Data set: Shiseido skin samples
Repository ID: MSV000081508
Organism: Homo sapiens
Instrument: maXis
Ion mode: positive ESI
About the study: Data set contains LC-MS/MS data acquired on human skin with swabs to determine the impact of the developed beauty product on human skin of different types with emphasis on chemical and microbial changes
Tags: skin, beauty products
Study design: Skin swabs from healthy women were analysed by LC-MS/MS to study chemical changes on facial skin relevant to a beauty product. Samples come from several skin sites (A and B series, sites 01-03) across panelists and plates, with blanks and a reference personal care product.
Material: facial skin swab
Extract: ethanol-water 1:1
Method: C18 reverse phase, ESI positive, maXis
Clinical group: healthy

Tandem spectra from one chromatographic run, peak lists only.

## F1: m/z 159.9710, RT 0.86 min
112.952	11
126.049	4
141.959	28
159.968	100

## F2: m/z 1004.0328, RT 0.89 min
84.084	7
462.984	6
547.520	7
622.201	8
655.650	7
702.447	4
735.949	6
778.667	4
795.604	10
799.340	4
892.651	3
943.992	100
944.067	8
945.000	11
945.150	4
946.993	3
1001.973	4
1002.001	5

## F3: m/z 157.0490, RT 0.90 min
102.974	18
116.054	31
124.973	27
133.977	4
135.045	33
141.127	15
142.982	24
143.984	32
157.046	100

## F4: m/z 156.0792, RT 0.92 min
95.089	92
136.953	100

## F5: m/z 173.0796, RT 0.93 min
115.971	15
124.974	14
155.082	14
173.081	100

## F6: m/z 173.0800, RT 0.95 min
124.973	24
156.977	22
162.006	16
173.081	100

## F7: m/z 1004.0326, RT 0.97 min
247.156	3
550.525	15
743.283	4
759.643	3
827.414	3
924.543	2
943.079	7
943.648	5
943.992	100
944.245	9
944.800	8
945.016	24
945.299	4
946.162	4
947.834	7

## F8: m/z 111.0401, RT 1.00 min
74.926	22
88.024	100
93.046	27
97.030	62

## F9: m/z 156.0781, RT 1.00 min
115.963	40
124.975	37
139.053	29
156.080	100

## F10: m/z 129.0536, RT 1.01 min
129.053	100

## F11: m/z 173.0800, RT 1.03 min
130.061	10
132.006	11
134.980	8
156.996	9
173.079	100

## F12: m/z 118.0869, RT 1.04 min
97.619	4
118.086	100

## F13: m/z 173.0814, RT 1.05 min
110.011	12
133.979	21
146.031	8
173.078	100

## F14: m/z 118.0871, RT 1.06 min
100.022	11
118.085	100

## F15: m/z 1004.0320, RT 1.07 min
372.801	11
506.469	9
627.711	7
635.707	9
650.469	16
723.007	4
723.157	11
826.120	7
910.609	6
922.090	2
929.254	4
938.540	6
943.992	100
944.998	27
946.014	7
946.351	4
950.446	2

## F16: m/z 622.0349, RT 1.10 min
186.970	14
246.925	14
289.941	14
311.951	9
329.956	9
331.955	17
349.965	11
368.887	10
395.973	14
433.978	9
448.864	9
475.981	10
478.011	16
484.798	12
540.006	37
540.047	11
577.459	12
622.027	100

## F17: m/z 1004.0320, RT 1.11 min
502.949	9
601.900	5
716.641	10
789.988	3
882.693	12
882.814	3
890.642	11
943.886	9
943.988	100
944.987	19
946.004	11

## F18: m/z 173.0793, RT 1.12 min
97.062	30
156.971	14
157.089	24
173.083	100

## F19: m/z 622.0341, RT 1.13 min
248.912	6
252.943	8
290.932	7
297.098	7
302.868	11
329.962	8
391.971	8
392.822	8
393.972	17
415.979	7
457.994	8
475.989	22
476.781	13
477.988	12
491.773	11
495.679	7
584.863	8
622.031	100

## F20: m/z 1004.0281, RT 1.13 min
84.911	8
157.086	9
398.909	6
542.680	3
650.107	8
730.670	8
797.430	3
811.671	11
826.686	7
847.162	6
902.012	4
918.627	4
943.991	100
944.984	13
945.041	5
945.968	5
946.003	6

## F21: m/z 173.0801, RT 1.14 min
112.088	18
131.002	10
138.944	15
150.025	15
167.965	8
173.078	100

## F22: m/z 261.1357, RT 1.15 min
202.889	10
232.423	10
261.132	100

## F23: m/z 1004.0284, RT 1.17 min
346.116	2
369.683	2
419.757	2
455.847	6
489.487	12
550.723	6
676.995	5
688.655	9
692.691	8
894.583	5
895.196	7
943.985	100
944.058	4
944.144	6
944.981	17
962.013	5

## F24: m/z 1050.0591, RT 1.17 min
129.053	100
129.890	2
130.055	16
352.901	4
545.921	7
666.721	6
708.343	8
832.155	10
922.000	19
943.994	15
1005.975	9

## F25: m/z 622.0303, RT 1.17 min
224.969	28
248.919	16
254.926	16
274.936	14
309.946	23
314.844	12
330.011	26
368.874	41
370.952	17
381.041	12
394.026	12
401.814	12
451.931	14
494.906	14
540.002	32
559.810	18
606.812	11
622.028	100

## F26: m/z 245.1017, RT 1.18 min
112.058	15
185.058	14
209.173	11
243.120	13
245.099	100

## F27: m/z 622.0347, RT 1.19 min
249.930	92
250.913	63
267.939	72
289.948	57
331.944	86
382.819	77
413.965	82
414.984	65
437.842	74
439.312	100
448.317	92
465.751	51
478.000	70
479.014	62
497.012	53
538.003	58
540.006	93
575.895	78

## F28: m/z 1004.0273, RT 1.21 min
629.706	5
676.702	4
712.675	2
761.224	5
789.976	5
791.621	2
849.566	4
863.225	5
871.256	3
900.543	5
914.141	6
917.610	8
943.546	4
944.000	100
944.087	4
944.989	15
946.006	3
948.883	4

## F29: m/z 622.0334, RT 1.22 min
189.961	7
283.906	7
288.943	8
333.002	6
349.960	8
353.950	5
369.119	5
370.889	6
395.795	9
412.276	7
483.902	6
492.363	10
507.800	7
524.795	6
531.292	8
539.957	6
540.008	12
622.031	100

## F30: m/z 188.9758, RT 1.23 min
84.959	26
125.987	17
126.988	24
129.052	45
143.998	32
144.994	7
145.027	4
152.952	21
162.005	50
169.923	19
172.958	22
188.975	100

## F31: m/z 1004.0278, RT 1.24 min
84.082	10
157.056	10
605.918	10
677.998	8
780.286	17
827.976	12
828.708	9
831.117	9
835.692	14
869.680	7
921.993	7
943.991	100
944.509	10
945.005	25
945.974	8
967.595	6

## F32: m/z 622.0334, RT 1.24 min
182.058	13
197.953	9
240.914	15
288.991	7
309.951	8
310.019	12
369.972	11
393.964	18
414.974	8
415.981	10
416.943	10
476.004	6
482.881	3
492.790	6
510.803	7
540.020	5
561.500	11
622.031	100

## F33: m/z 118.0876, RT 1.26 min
101.022	16
118.087	100

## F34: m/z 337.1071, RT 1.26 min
254.894	21
257.252	22
298.815	9
308.048	26
308.914	23
318.903	19
323.902	31
328.326	21
335.244	22
337.105	100

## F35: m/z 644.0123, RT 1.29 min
163.079	41
370.338	37
407.868	15
442.125	4
474.805	19
478.783	16
488.453	29
504.075	26
548.808	5
558.803	3
566.841	27
644.009	100

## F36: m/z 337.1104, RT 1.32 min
87.042	21
151.097	19
269.943	6
290.883	9
320.925	15
334.867	27
337.106	100

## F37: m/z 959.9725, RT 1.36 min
602.930	3
679.001	7
767.146	6
772.041	2
809.726	6
904.735	3
908.503	1
922.003	5
957.996	11
959.968	100

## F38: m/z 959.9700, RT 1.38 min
407.814	8
466.924	8
607.210	15
678.976	8
713.966	4
716.181	8
742.665	5
844.525	15
902.012	15
940.974	8
943.990	8
957.961	6
959.965	100

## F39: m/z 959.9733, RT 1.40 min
129.055	16
582.783	9
623.976	9
674.206	6
713.959	6
802.636	6
810.176	2
826.967	8
922.041	9
957.976	6
959.964	100

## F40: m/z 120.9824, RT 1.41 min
84.962	66
102.971	78
103.927	4
120.983	100

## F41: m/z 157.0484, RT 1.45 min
84.960	11
102.970	18
120.982	14
133.982	21
152.950	14
157.048	100

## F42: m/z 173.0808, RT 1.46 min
95.084	15
142.986	16
148.047	9
150.022	17
156.957	13
156.976	12
173.079	100

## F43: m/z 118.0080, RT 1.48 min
95.032	100
109.657	22

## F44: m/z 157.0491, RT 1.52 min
106.963	25
133.980	42
141.960	21
142.984	45
145.043	30
151.993	25
157.050	100

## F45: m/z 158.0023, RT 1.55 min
111.968	100

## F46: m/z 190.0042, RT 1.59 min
99.043	68
108.057	38
126.003	47
162.005	100
170.956	8
190.004	62

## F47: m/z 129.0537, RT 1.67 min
92.937	43
129.054	100

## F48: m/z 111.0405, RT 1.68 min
79.017	74
80.016	59
87.005	57
97.031	100
99.012	60
109.028	54

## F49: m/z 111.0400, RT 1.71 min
81.520	10
86.555	18
89.878	29
90.526	71
97.030	39
97.733	11
98.512	100
99.012	35
99.532	64
106.531	37
107.514	4
108.535	11

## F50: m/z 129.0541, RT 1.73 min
108.997	31
115.504	86
129.052	100

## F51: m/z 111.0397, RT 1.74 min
74.976	43
87.006	43
88.025	56
97.028	100

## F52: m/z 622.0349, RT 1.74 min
230.931	45
245.934	44
263.914	58
265.947	47
267.939	60
292.041	71
308.003	53
311.945	43
329.953	55
349.937	70
374.035	72
406.883	99
426.816	43
484.833	44
512.173	100
533.509	46
539.978	55
560.818	55

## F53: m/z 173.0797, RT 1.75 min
134.034	17
173.076	100

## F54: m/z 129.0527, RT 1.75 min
82.062	7
105.017	16
129.053	100

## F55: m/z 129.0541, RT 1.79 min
129.054	100

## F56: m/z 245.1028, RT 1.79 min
85.102	18
165.010	9
213.035	12
226.148	12
230.929	10
245.101	100

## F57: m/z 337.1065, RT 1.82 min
227.002	5
277.208	7
300.864	7
308.906	9
326.917	6
335.256	11
337.106	100

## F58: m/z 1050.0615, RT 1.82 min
104.953	3
129.052	100
507.814	11
532.794	9
571.708	3
646.101	2
660.294	13
752.776	8
834.895	5
859.657	17
893.667	15
922.061	9
944.001	8
945.974	9
954.604	8
977.975	8
1005.968	15

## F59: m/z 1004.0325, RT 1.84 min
84.080	10
452.387	10
704.699	7
711.664	6
789.986	3
804.151	2
849.641	5
902.011	7
923.109	7
943.995	100
944.117	6
945.026	19
946.007	5
948.592	6
966.683	13

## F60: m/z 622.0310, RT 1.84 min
245.928	7
247.934	7
309.945	6
331.959	17
351.957	7
440.394	9
447.833	12
471.762	7
477.785	9
477.997	10
478.987	7
486.806	7
504.805	7
523.856	8
526.870	11
540.018	16
561.252	10
622.025	100

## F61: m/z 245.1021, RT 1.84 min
112.992	11
192.998	15
214.894	9
229.907	14
245.099	100

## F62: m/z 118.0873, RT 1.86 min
117.971	19
118.087	100

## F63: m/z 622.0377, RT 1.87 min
245.937	8
246.920	10
247.932	16
270.001	8
276.922	10
329.947	14
349.975	8
351.835	9
393.969	9
427.841	17
428.878	10
436.874	15
471.803	11
509.297	15
528.774	10
540.001	27
541.003	12
622.031	100

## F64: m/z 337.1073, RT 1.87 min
87.045	19
177.090	19
240.239	15
260.860	28
278.923	19
291.926	19
302.893	7
316.954	26
319.285	8
330.377	20
335.178	18
337.108	100

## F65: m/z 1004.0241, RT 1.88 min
321.929	8
503.373	8
512.828	11
725.660	10
735.950	10
830.657	8
837.155	9
858.190	8
898.714	8
911.659	8
922.047	15
938.677	8
943.996	100
944.144	8
944.332	8
944.987	50
945.777	8
945.993	11

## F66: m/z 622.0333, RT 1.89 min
207.050	7
211.903	11
247.932	7
247.961	11
248.975	8
267.938	9
306.842	16
334.929	8
351.958	7
393.969	8
413.969	8
477.985	13
490.196	7
497.810	9
520.341	11
524.761	11
604.037	6
622.029	100

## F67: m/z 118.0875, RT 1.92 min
90.527	14
115.299	9
118.086	100

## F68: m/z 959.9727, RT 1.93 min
467.909	11
492.230	9
642.667	6
708.725	5
774.335	14
774.700	9
778.790	3
786.617	7
847.659	10
862.812	3
872.044	10
910.677	6
940.966	11
957.958	9
959.966	100

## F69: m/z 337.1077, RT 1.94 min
201.066	6
238.871	8
275.059	9
280.058	10
288.927	11
289.043	3
294.931	7
308.906	17
315.913	15
318.758	4
325.237	7
325.901	12
326.802	11
337.104	100

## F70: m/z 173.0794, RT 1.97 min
125.963	19
133.980	34
163.961	5
173.082	100

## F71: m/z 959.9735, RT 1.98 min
508.814	62
545.938	57
688.743	99
764.651	100
781.663	54
813.062	80
839.343	88
850.455	21
855.741	46
902.019	63
903.996	47
949.928	47
958.053	44

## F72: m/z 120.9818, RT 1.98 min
84.962	63
100.030	19
102.971	99
120.982	100

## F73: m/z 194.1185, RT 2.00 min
135.043	53
140.958	20
156.968	24
158.967	100
174.093	38
174.970	65
174.994	44
176.982	95
177.076	43
177.956	32
177.979	33
179.093	62

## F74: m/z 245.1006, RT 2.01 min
191.915	8
207.111	26
227.936	3
235.084	13
245.104	100
